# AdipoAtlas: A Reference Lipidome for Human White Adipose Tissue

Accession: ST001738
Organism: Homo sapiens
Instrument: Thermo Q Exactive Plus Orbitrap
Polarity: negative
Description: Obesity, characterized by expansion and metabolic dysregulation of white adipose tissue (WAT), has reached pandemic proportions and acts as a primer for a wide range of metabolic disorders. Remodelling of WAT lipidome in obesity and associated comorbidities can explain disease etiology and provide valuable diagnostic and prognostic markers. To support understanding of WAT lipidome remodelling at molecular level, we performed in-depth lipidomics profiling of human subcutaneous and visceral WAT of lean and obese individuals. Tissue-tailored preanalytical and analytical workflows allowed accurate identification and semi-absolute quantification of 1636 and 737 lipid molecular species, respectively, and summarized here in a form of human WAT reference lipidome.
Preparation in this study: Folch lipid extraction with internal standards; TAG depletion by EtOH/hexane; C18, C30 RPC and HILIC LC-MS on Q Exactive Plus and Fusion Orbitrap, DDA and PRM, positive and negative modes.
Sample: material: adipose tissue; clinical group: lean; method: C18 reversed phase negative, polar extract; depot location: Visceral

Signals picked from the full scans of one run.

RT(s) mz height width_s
30 116.928 6.0e5 2
30 224.909 3.4e5 2
30 100.904 3.4e5 5
30 197.890 3.2e5 2
30 203.936 2.5e5 2
30 324.846 1.8e5 6
30 115.920 1.8e5 2
30 153.900 1.5e5 2
30 199.887 1.1e5 10
30 214.079 6.5e4 3
30 157.123 3.6e4 6
31 292.869 1.2e6 2
31 480.793 1.1e6 2
31 337.859 1.0e6 2
31 340.854 9.4e5 2
31 424.783 9.4e5 3
31 628.719 9.4e5 2
31 481.791 8.8e5 2
31 325.854 7.7e5 3
31 163.929 7.0e5 2
31 136.910 6.7e5 13
31 264.874 6.3e5 3
31 187.942 6.3e5 3
31 187.929 6.2e5 3
31 101.952 6.1e5 2
31 148.919 6.1e5 3
31 280.869 6.0e5 2
31 700.649 5.9e5 2
31 321.872 5.7e5 2
31 305.860 5.6e5 3
31 406.793 5.4e5 2
31 100.905 5.3e5 4
31 103.949 5.3e5 3
31 309.864 4.7e5 2
31 350.910 4.3e5 2
31 352.853 4.1e5 4
31 486.784 3.9e5 2
31 182.896 3.8e5 10
31 218.868 3.7e5 2
31 205.935 3.3e5 2
31 626.723 3.2e5 2
31 240.911 3.1e5 2
31 324.834 3.1e5 5
31 260.863 3.0e5 2
31 348.859 2.9e5 2
31 196.885 2.6e5 2
31 586.709 2.4e5 2
31 194.924 2.3e5 3
31 698.653 2.3e5 2
31 472.760 2.2e5 4
31 312.859 2.1e5 3
31 394.793 2.1e5 2
31 263.866 2.1e5 3
31 339.857 2.0e5 3
31 421.796 2.0e5 2
31 422.788 1.9e5 3
31 138.907 1.9e5 17
31 333.866 1.9e5 2
31 351.853 1.9e5 2
31 774.649 1.9e5 2
31 332.868 1.8e5 2
31 340.835 1.8e5 4
31 104.928 1.7e5 3
31 161.926 1.7e5 3
31 294.869 1.7e5 2
31 444.785 1.7e5 2
31 438.835 1.7e5 2
31 325.833 1.7e5 6
31 776.649 1.6e5 2
31 232.932 1.6e5 2
31 104.929 1.5e5 2
31 316.869 1.5e5 2
31 846.579 1.4e5 2
31 290.873 1.4e5 2
31 451.791 1.4e5 5
31 150.934 1.3e5 2
31 386.841 1.3e5 4
31 250.858 1.2e5 2
31 323.858 1.2e5 2
31 349.867 1.2e5 3
31 658.638 1.2e5 3
31 309.856 1.2e5 7
31 632.715 1.1e5 2
31 279.861 1.1e5 2
31 296.865 1.1e5 2
31 205.923 1.1e5 3
31 342.852 1.0e5 3
31 342.815 1.0e5 8
31 804.568 9.7e4 2
31 178.904 9.7e4 2
31 101.941 9.6e4 2
31 494.789 9.6e4 3
31 772.578 9.5e4 3
31 304.869 9.4e4 2
31 479.710 9.0e4 3
31 291.872 9.0e4 2
31 478.798 9.0e4 2
31 550.726 8.6e4 2
31 350.858 8.5e4 3
31 118.943 8.5e4 3
